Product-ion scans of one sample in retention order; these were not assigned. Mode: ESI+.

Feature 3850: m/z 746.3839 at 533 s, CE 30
600.2991 = 100, 644.3497 = 70, 644.8516 = 63, 601.3158 = 63,
574.2816 = 57, 687.3704 = 54, 496.2418 = 43, 707.8904 = 43,
459.2558 = 40, 506.2246 = 37, 629.8580 = 35, 630.1055 = 24,
714.4100 = 21

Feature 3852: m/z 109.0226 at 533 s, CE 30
87.0045 = 100, 96.0097 = 26, 86.0068 = 11, 94.0123 = 5,
77.9992 = 5

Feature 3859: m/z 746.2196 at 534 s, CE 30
600.2986 = 100, 644.8501 = 61, 644.3563 = 57, 574.2858 = 52,
630.1091 = 51, 687.3681 = 51, 459.2573 = 49, 506.2261 = 46,
707.8981 = 41, 736.3735 = 38, 496.2448 = 35, 629.8613 = 21

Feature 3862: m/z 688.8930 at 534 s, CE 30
600.2973 = 100, 574.2838 = 71, 687.3682 = 33, 459.2576 = 31,
683.3756 = 26, 557.2568 = 25, 623.9409 = 24, 686.3774 = 23

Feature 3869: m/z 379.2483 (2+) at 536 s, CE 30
89.0602 = 100, 133.0859 = 66, 80.0550 = 14, 102.0678 = 14,
177.1123 = 13, 87.0445 = 9, 124.0809 = 9, 73.0290 = 7,
155.0994 = 6, 146.0937 = 5, 90.0634 = 4, 107.0706 = 4

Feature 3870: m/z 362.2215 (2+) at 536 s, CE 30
89.0602 = 100, 133.0860 = 42, 80.0549 = 26, 73.0291 = 23,
102.0678 = 18, 92.6741 = 10, 177.1130 = 5, 87.0444 = 5,
124.0811 = 4

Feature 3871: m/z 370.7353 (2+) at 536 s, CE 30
89.0602 = 100, 133.0860 = 53, 80.0549 = 18, 102.0678 = 17,
73.0290 = 10, 87.0447 = 8, 92.6746 = 5, 177.1122 = 4,
124.0808 = 4

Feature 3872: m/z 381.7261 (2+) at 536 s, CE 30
89.0601 = 100, 133.0859 = 53, 569.3145 = 33, 525.2884 = 30,
177.1116 = 28, 613.3374 = 13, 614.3455 = 12, 363.1398 = 10,
481.2646 = 10, 123.1173 = 9, 67.0160 = 8, 206.0452 = 8,
152.6281 = 8, 71.8167 = 8, 96.0730 = 7, 76.4179 = 7,
57.4485 = 5

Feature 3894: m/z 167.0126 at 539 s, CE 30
120.0810 = 100, 84.9602 = 28, 149.0233 = 23, 121.0842 = 14,
102.9706 = 8, 142.9669 = 6, 120.9810 = 5

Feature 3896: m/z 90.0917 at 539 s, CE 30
72.0814 = 100, 90.0918 = 63, 72.0450 = 13, 70.0658 = 5

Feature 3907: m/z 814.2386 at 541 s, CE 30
644.3502 = 100, 644.8530 = 88, 687.3744 = 73, 600.3007 = 64,
474.2702 = 54, 786.4331 = 52, 574.2854 = 49, 459.2550 = 47,
714.4149 = 40, 601.3110 = 40, 779.9273 = 39, 780.1821 = 33

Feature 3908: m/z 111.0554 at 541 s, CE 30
87.0045 = 100, 69.0705 = 87, 96.0097 = 24, 55.0550 = 21,
111.0556 = 21, 97.0099 = 16, 68.0501 = 9, 88.0045 = 9,
94.0122 = 6, 83.0609 = 5, 98.0076 = 4, 77.9991 = 4

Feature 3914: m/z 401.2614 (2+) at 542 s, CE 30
89.0602 = 100, 133.0860 = 72, 177.1123 = 19, 102.0679 = 19,
80.0550 = 13, 124.0811 = 10, 107.0704 = 6, 87.0446 = 6,
73.0291 = 5, 155.0987 = 5, 90.0634 = 4

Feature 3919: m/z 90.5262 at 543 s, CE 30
72.0814 = 100, 70.0658 = 6, 73.0848 = 5

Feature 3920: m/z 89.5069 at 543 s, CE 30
72.0814 = 100, 72.0450 = 26, 70.0657 = 4

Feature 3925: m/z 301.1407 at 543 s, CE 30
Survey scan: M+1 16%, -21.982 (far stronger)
301.1403 = 100, 245.0789 = 11, 116.0709 = 11, 70.0659 = 10,
102.0920 = 5, 100.9113 = 5, 93.9082 = 4

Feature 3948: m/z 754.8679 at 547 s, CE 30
613.4456 = 100, 500.3562 = 91, 750.4962 = 76, 654.9005 = 42,
655.4053 = 40, 501.3584 = 33, 401.2874 = 19, 676.3854 = 19,
401.1662 = 18, 751.4955 = 16, 630.3196 = 15, 637.4127 = 15,
731.8995 = 13, 614.4456 = 13, 709.9213 = 12, 643.2881 = 12,
727.4146 = 11

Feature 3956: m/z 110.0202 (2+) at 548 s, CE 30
87.0045 = 100, 96.0097 = 36, 113.9639 = 24, 131.9743 = 21,
98.5124 = 16, 69.0705 = 11, 87.5060 = 6, 97.0100 = 4,
86.0069 = 4

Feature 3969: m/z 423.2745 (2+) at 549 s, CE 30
89.0602 = 100, 133.0859 = 72, 80.0551 = 17, 177.1124 = 17,
102.0678 = 13, 87.0446 = 11, 124.0810 = 11, 239.9724 = 8,
73.0293 = 6, 90.0638 = 6, 155.0993 = 5, 111.0732 = 4

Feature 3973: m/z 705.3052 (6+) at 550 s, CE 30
796.9822 = 100, 604.3867 = 98, 733.4528 = 94, 668.9047 = 85,
788.4691 = 85, 732.9543 = 79, 604.8880 = 68, 630.3209 = 66,
797.4838 = 64, 733.9604 = 64, 525.9882 = 62, 788.9678 = 59,
823.4363 = 57, 304.1134 = 38, 948.5222 = 37, 373.1918 = 35,
797.9861 = 28, 669.4072 = 28, 1033.5648 = 28, 300.1193 = 27,
401.1663 = 26, 887.6899 = 24, 825.4654 = 24, 1233.6317 = 23,
947.1635 = 23, 871.4784 = 23, 915.5010 = 22, 2728.3589 = 22,
560.8741 = 21, 793.3970 = 21, 787.4471 = 20, 659.8911 = 20,
745.3378 = 20, 684.4018 = 20, 385.2730 = 19, 853.5125 = 19

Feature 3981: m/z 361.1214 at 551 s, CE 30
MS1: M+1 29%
329.0954 = 100, 311.0836 = 99, 214.0320 = 71, 151.0504 = 56,
361.1220 = 35, 285.0701 = 28, 231.0580 = 25, 312.0880 = 12,
269.0732 = 12, 257.0739 = 10

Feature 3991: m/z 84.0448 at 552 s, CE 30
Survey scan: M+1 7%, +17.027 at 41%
84.0449 = 100, 56.0503 = 20, 55.0551 = 1

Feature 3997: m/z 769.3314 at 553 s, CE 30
668.9070 = 100, 733.4564 = 76, 669.4109 = 54, 732.9556 = 49,
604.8849 = 41, 604.3883 = 40, 733.9620 = 35, 676.3778 = 19,
630.3168 = 18, 654.1144 = 17, 526.3242 = 15, 605.3822 = 14,
669.9050 = 13, 401.1657 = 11

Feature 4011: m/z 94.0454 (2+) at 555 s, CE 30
71.0298 = 100, 80.0349 = 55, 91.0547 = 40, 82.5376 = 28,
53.0394 = 17, 105.0451 = 12, 59.5219 = 12, 71.5302 = 11,
68.5271 = 11, 67.0550 = 9, 80.5354 = 8, 78.0375 = 7,
91.5429 = 6, 72.0285 = 6, 118.0351 = 6, 92.0579 = 5,
96.0531 = 5, 100.0246 = 5, 81.0339 = 4

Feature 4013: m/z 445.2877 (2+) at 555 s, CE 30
89.0602 = 100, 133.0860 = 60, 177.1122 = 14, 102.0677 = 12,
87.0447 = 9, 80.0549 = 9, 155.0991 = 7, 124.0808 = 5,
73.0291 = 5, 107.0706 = 5

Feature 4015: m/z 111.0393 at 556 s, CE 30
87.0045 = 100, 69.0705 = 81, 96.0097 = 22, 55.0550 = 20,
97.0099 = 15, 68.0501 = 8, 88.0045 = 8, 94.0122 = 5,
83.0609 = 4

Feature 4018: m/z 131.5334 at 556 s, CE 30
86.0969 = 100, 87.0045 = 19, 97.0099 = 14, 88.0046 = 8,
85.0482 = 7, 96.0097 = 5

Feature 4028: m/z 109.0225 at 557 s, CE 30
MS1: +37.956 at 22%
87.0045 = 100, 96.0097 = 26, 86.0069 = 11, 94.0123 = 5,
77.9991 = 5

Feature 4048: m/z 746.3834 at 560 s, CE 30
600.2988 = 100, 644.3507 = 79, 687.3691 = 70, 574.2833 = 65,
506.2245 = 35, 630.3586 = 34, 601.3253 = 33, 621.3403 = 31,
644.8533 = 29, 679.3816 = 28, 459.2579 = 28

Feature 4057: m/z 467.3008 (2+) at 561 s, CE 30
89.0601 = 100, 133.0858 = 60, 177.1120 = 22, 102.0678 = 14,
87.0444 = 10, 80.0549 = 9, 124.0808 = 8, 155.0993 = 4

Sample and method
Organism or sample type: Mus musculus
Mass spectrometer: Thermo Q Exactive Orbitrap
This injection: time: day 21 after surgery; material: kidney; method: positive mode; strain: C57BL/6; treatment: sham surgery
Title: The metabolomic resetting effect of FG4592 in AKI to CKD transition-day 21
